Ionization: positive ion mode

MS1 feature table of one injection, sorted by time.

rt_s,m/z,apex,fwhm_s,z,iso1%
637,242.913,1.4e4,4,-,-
637,575.501,1.2e4,3,1,38
637,289.891,1.1e4,2,-,-
637,577.519,1.1e4,3,1,43
637,299.891,1.0e4,3,-,-
637,360.849,8.3e3,2,-,-
637,265.900,7.9e3,7,-,-
637,362.234,7.8e3,2,-,-
637,476.306,7.8e3,3,-,-
637,472.235,5.8e3,2,-,-
637,629.546,5.4e3,3,-,-
637,269.919,4.8e3,3,-,-
637,463.260,4.8e3,3,-,-
637,625.517,4.7e3,3,-,-
637,327.206,4.2e3,3,-,-
637,433.808,4.0e3,3,-,-
637,228.895,3.9e3,10,-,-
637,484.730,3.6e3,2,-,-
637,379.252,3.5e3,2,-,-
637,602.526,3.4e3,2,-,-
637,102.955,2.5e3,3,-,-
637,248.900,1.7e4,15,-,-
637,406.750,1.5e4,2,2,59
637,407.757,1.3e4,2,-,-
637,335.165,1.1e4,2,-,-
637,167.985,1.1e4,4,-,-
637,360.843,6.6e3,3,-,-
637,434.300,6.4e3,2,-,-
637,421.772,5.2e3,1,-,-
637,480.723,5.2e3,3,-,-
637,417.847,5.1e3,6,-,-
637,173.929,5.1e3,2,-,-
637,420.764,4.4e3,2,-,-
637,300.893,4.2e3,4,-,-
637,378.208,4.1e3,2,-,-
637,859.499,2.9e3,2,-,-
637,433.304,2.6e3,2,-,-
637,306.890,4.8e3,4,-,-
637,434.811,3.6e3,3,-,-
637,227.945,2.9e3,9,-,-
637,483.723,2.5e3,3,-,-
638,135.991,6.4e3,4,-,-
638,100.510,4.2e3,5,-,-
638,951.420,3.8e3,2,-,-
638,94.965,3.6e3,5,-,-
638,466.215,2.7e3,2,-,-
638,490.219,2.6e3,3,-,-
638,925.518,2.5e3,2,-,-
638,207.123,2.4e3,4,-,-
638,95.972,2.4e3,4,-,-
638,124.956,1.6e4,5,-,-
638,91.505,1.0e4,5,-,-
638,225.911,8.2e3,3,-,-
638,99.512,8.1e3,5,-,-
638,231.898,7.5e3,4,-,-
638,186.955,7.4e3,6,-,-
638,108.961,6.2e3,6,-,-
638,285.895,5.5e3,4,-,-
638,213.888,4.0e3,3,-,-
638,117.958,3.9e3,7,-,-
638,359.817,3.9e3,3,-,-
638,150.995,3.6e3,2,-,-
638,290.919,2.6e3,4,-,-
638,197.914,2.6e3,2,-,-
638,91.007,2.4e3,5,-,-
638,277.860,1.7e4,3,-,-
638,133.927,1.3e4,3,-,-
638,246.861,1.2e4,4,-,-
638,303.884,1.1e4,6,-,-
638,184.001,9.4e3,13,-,-
638,278.894,8.5e3,7,-,-
638,279.859,7.5e3,4,-,-
638,254.912,6.3e3,3,-,-
638,156.987,5.1e3,7,-,-
638,173.957,4.7e3,1,-,-
638,295.868,4.7e3,3,-,-
638,264.873,4.0e3,17,-,-
638,201.975,4.0e3,3,-,-
638,88.509,3.6e3,11,-,-
638,371.841,3.3e3,3,-,-
638,238.943,3.2e3,4,-,-
638,281.858,2.5e3,3,-,-
639,98.512,1.5e4,11,-,-
639,126.970,1.5e4,3,-,-
639,115.978,1.5e4,11,-,-
639,127.967,1.1e4,5,-,-
639,125.082,9.4e3,8,-,-
639,149.955,8.0e3,6,-,-
639,90.008,7.0e3,10,-,-
639,363.788,6.9e3,15,-,-
639,155.975,6.6e3,6,-,-
639,279.092,5.2e3,24,-,-
639,408.786,4.9e3,8,-,-
639,127.456,4.3e3,7,-,-
639,72.937,4.1e3,19,-,-
639,252.971,4.0e3,4,-,-
639,199.976,3.4e3,2,-,-
639,274.904,2.7e3,2,-,-
639,204.968,2.6e3,7,-,-
639,486.822,2.6e3,6,-,-
639,68.993,1.7e4,10,-,-
639,136.463,7.1e3,8,-,-
639,256.941,5.8e3,10,-,-
639,127.459,4.6e3,5,-,-
639,195.992,4.4e3,9,1,24
639,296.864,4.0e3,4,-,-
639,304.895,3.8e3,3,-,-
639,154.003,3.7e3,19,-,-
639,147.971,3.6e3,7,-,-
639,339.901,2.5e3,3,-,-
639,293.855,2.5e3,2,-,-
639,275.888,1.7e4,8,-,-
639,294.861,5.3e3,5,-,-
639,388.842,4.7e3,14,-,-
639,231.141,4.2e3,3,-,-
639,318.793,2.4e3,2,-,-
640,247.891,1.8e4,5,-,-
640,257.939,4.3e3,1,-,-
640,376.826,3.4e3,3,-,-
640,380.805,2.3e3,4,-,-
640,81.521,1.9e4,8,-,-
640,118.064,9.7e3,9,-,-
640,61.008,5.7e3,8,-,-
640,245.914,3.8e3,7,-,-
640,189.960,3.2e3,3,-,-
640,392.815,1.5e4,8,1,12
640,236.939,7.0e3,4,-,-
640,73.531,2.7e3,11,-,-
641,176.971,1.3e4,14,-,-
641,262.919,3.3e3,7,-,-
641,325.869,3.2e3,11,-,-
641,112.957,1.6e4,13,-,-
641,82.014,4.2e3,17,-,-
641,372.870,3.8e3,13,-,-
642,239.966,1.2e4,7,-,-
642,331.843,7.1e3,8,-,-
642,233.965,2.3e3,8,-,-
642,148.976,6.0e3,14,-,-
642,237.907,5.6e3,5,-,-
642,56.966,3.2e3,13,-,-
642,365.827,3.2e3,8,-,-
642,211.953,2.9e3,16,-,-
642,293.898,2.8e3,6,-,-
642,167.549,2.7e3,15,-,-
642,208.942,1.6e4,16,-,-
642,244.946,5.1e3,11,-,-
642,269.919,3.0e3,13,-,-
643,126.956,9.7e3,19,-,-
643,297.875,6.7e3,11,-,-
643,257.979,4.0e3,5,-,-
643,226.955,3.0e3,12,-,-
643,282.903,2.5e3,6,-,-
643,231.901,6.5e3,3,-,-
643,449.781,3.2e3,12,-,-
643,315.877,2.4e3,15,-,-
643,298.878,3.3e3,13,-,-
643,376.816,2.4e3,7,-,-
643,299.910,2.3e3,4,-,-
643,241.995,2.3e3,7,-,-
644,167.012,1.8e4,22,-,-
644,199.979,3.9e3,4,-,-
644,348.825,3.9e3,15,-,-
644,332.851,2.8e3,14,-,-
644,254.951,2.6e3,3,-,-
644,298.040,2.4e3,2,-,-
644,191.939,4.7e3,22,-,-
644,338.901,2.5e3,19,1,35
644,294.866,2.4e3,13,-,-
644,404.814,3.2e3,12,-,-
645,231.898,6.6e3,14,-,-
645,321.898,2.9e3,8,-,-
646,320.829,4.8e3,18,-,-
646,227.942,2.5e3,3,-,-
646,252.971,3.2e3,5,-,-
647,246.861,8.9e3,14,-,-
647,285.892,5.4e3,16,-,-
647,277.860,4.5e3,13,-,-
647,175.535,3.5e3,22,-,-
647,203.904,2.4e3,19,-,-
647,199.976,4.0e3,13,-,-
648,194.153,5.6e3,20,-,-
649,155.989,6.2e3,6,-,-
649,318.897,6.1e3,21,-,-
649,321.894,2.9e3,15,-,-
649,241.887,2.2e3,2,-,-
650,288.920,4.0e3,2,-,-
650,169.046,3.9e3,44,-,-
650,274.951,2.4e3,8,-,-
650,423.805,2.6e3,13,-,-
651,152.994,5.4e3,28,-,-
651,302.927,3.3e3,41,-,-
651,334.870,6.2e3,16,-,-
651,261.891,4.4e3,2,-,-
651,252.968,2.8e3,5,-,-
651,407.833,2.3e3,15,-,-
652,155.991,6.7e3,24,-,-
653,79.018,3.1e3,6,-,-
653,215.927,2.7e3,7,-,-
653,257.975,3.6e3,6,-,-
653,215.924,2.7e3,6,-,-
654,202.012,3.0e3,17,-,-
654,218.974,5.7e3,17,-,-
654,234.949,4.3e3,5,-,-
654,321.899,2.3e3,2,-,-
655,145.955,2.9e3,26,-,-
655,278.932,2.7e3,3,-,-
655,352.880,2.9e3,21,-,-
655,156.990,2.3e3,39,-,-
656,257.979,3.5e3,4,-,-
656,323.878,3.7e3,28,-,-
657,295.880,3.2e3,26,-,-
657,297.868,2.4e3,21,-,-
657,166.469,2.7e3,19,-,-
657,190.966,2.7e3,26,-,-
658,236.942,5.3e3,3,-,-
658,142.965,7.2e3,3,-,-
658,234.946,4.1e3,8,-,-
659,252.962,2.6e3,5,-,-
659,336.909,4.8e3,32,-,-
660,88.953,1.8e4,2,-,-
660,198.940,1.1e4,1,-,-
660,77.039,8.2e3,1,-,-
660,350.836,7.0e3,3,-,-
660,100.113,6.8e3,1,-,-
660,368.844,5.9e3,2,-,-
660,187.928,4.0e3,2,-,-
660,256.942,3.2e3,4,-,-
660,560.778,2.3e3,3,-,-
660,305.900,5.9e3,42,-,-
660,217.994,3.7e3,14,-,-
661,252.958,2.5e3,5,-,-
662,202.010,2.8e3,2,-,-
662,236.942,5.5e3,8,-,-
662,425.847,2.4e3,3,-,-
663,279.096,4.8e3,2,-,-
663,216.089,2.3e3,3,-,-
664,307.905,3.7e3,38,-,-
664,279.907,3.6e3,4,-,-
664,279.092,5.4e3,9,-,-
664,218.974,5.1e3,6,-,-
665,295.886,2.4e3,3,-,-
665,217.997,3.2e3,2,-,-
665,111.969,5.1e3,3,-,-
665,272.933,2.3e3,4,-,-
666,219.899,3.9e3,3,-,-
666,278.935,3.5e3,36,-,-
667,217.994,3.0e3,4,-,-
667,276.899,5.9e3,10,1,28
668,236.939,5.8e3,4,-,-
668,155.977,3.6e3,10,-,-
668,279.907,3.8e3,3,-,-
669,279.910,3.8e3,2,-,-
669,217.997,3.6e3,8,-,-
669,234.949,2.8e3,2,-,-
669,255.945,7.8e3,3,-,-
669,291.963,2.5e3,9,-,-
670,274.961,2.6e3,8,-,-
671,279.907,3.8e3,4,-,-
672,272.933,2.6e3,8,-,-
672,276.895,4.3e3,2,-,-
672,219.896,3.4e3,4,-,-
672,231.904,2.4e3,7,-,-
673,355.042,2.3e3,19,-,-
674,219.899,3.6e3,2,-,-
674,216.089,2.5e3,7,-,-
674,279.910,3.6e3,6,-,-
675,236.939,5.1e3,4,-,-
676,216.086,2.5e3,4,-,-
676,274.961,2.7e3,4,-,-
677,219.896,3.5e3,3,-,-
678,219.899,3.2e3,6,-,-
678,220.166,2.4e3,11,-,-
678,217.997,3.3e3,9,-,-
679,236.942,4.7e3,2,-,-
679,279.092,4.9e3,15,-,-
680,255.945,7.8e3,4,-,-
681,146.975,2.8e3,31,-,-
681,272.933,2.6e3,4,-,-
682,219.005,5.2e3,5,-,-
682,239.966,2.3e3,3,-,-
683,220.169,2.5e3,8,-,-
683,254.997,5.5e3,54,-,-
685,220.166,2.8e3,3,-,-
685,155.977,3.4e3,27,-,-
685,155.980,2.9e3,3,-,-
686,279.910,3.7e3,2,-,-
686,272.933,2.6e3,6,-,-
687,217.997,2.8e3,2,-,-
687,357.081,2.8e3,25,-,-
687,236.942,4.6e3,3,-,-
687,279.907,3.7e3,3,-,-
689,255.945,7.7e3,5,-,-
690,88.953,1.9e4,1,-,-
690,198.940,1.3e4,1,-,-
690,77.038,1.1e4,2,-,-
690,280.096,6.9e3,2,-,-
690,220.875,6.4e3,2,-,-
690,350.832,5.9e3,2,-,-
690,491.825,5.1e3,3,-,-
690,100.111,4.4e3,2,-,-
690,458.863,3.4e3,2,-,-
690,236.939,4.8e3,3,-,-
690,274.961,3.3e3,11,-,-
690,272.936,3.1e3,2,-,-
690,220.166,2.8e3,3,-,-
690,239.966,2.7e3,6,-,-
690,276.899,2.4e3,4,-,-
692,216.086,2.6e3,1,-,-
692,165.046,3.2e3,64,-,-
693,279.907,3.6e3,5,-,-
693,357.075,2.9e3,3,-,-
693,217.997,2.7e3,2,-,-
693,184.003,2.3e3,17,-,-
694,274.965,3.2e3,3,-,-
695,231.904,3.0e3,3,-,-
695,255.942,8.1e3,4,-,-
696,219.005,4.1e3,26,-,-
697,357.080,2.9e3,6,-,-
697,219.899,2.6e3,2,-,-
697,216.083,2.6e3,2,-,-
697,111.969,2.4e3,2,-,-
698,236.936,4.1e3,2,-,-
698,279.092,4.5e3,28,-,-
699,279.907,3.9e3,8,-,-
700,219.896,2.5e3,12,-,-
701,216.089,2.7e3,5,-,-
701,217.997,2.5e3,6,-,-
701,255.942,8.3e3,7,-,-
702,357.074,3.1e3,9,-,-
702,272.933,2.9e3,12,-,-
703,219.899,2.9e3,3,-,-
703,231.907,3.0e3,9,-,-
705,236.936,4.1e3,7,-,-
705,216.086,2.6e3,6,-,-
705,241.995,2.3e3,4,-,-
706,279.096,3.9e3,2,-,-
706,279.910,3.5e3,3,-,-
707,231.910,3.1e3,5,-,-
709,239.966,2.9e3,5,-,-
710,217.997,2.4e3,6,-,-
710,274.961,3.9e3,11,-,-
711,219.008,3.8e3,4,-,-
712,357.074,3.3e3,4,-,-
713,236.939,3.4e3,6,-,-
713,218.000,2.4e3,3,-,-
713,220.166,3.0e3,19,1,16
713,239.966,2.7e3,3,1,22
713,219.896,2.3e3,4,-,-
716,217.997,2.3e3,3,-,-
716,216.089,2.6e3,1,-,-
717,255.945,8.0e3,21,-,-
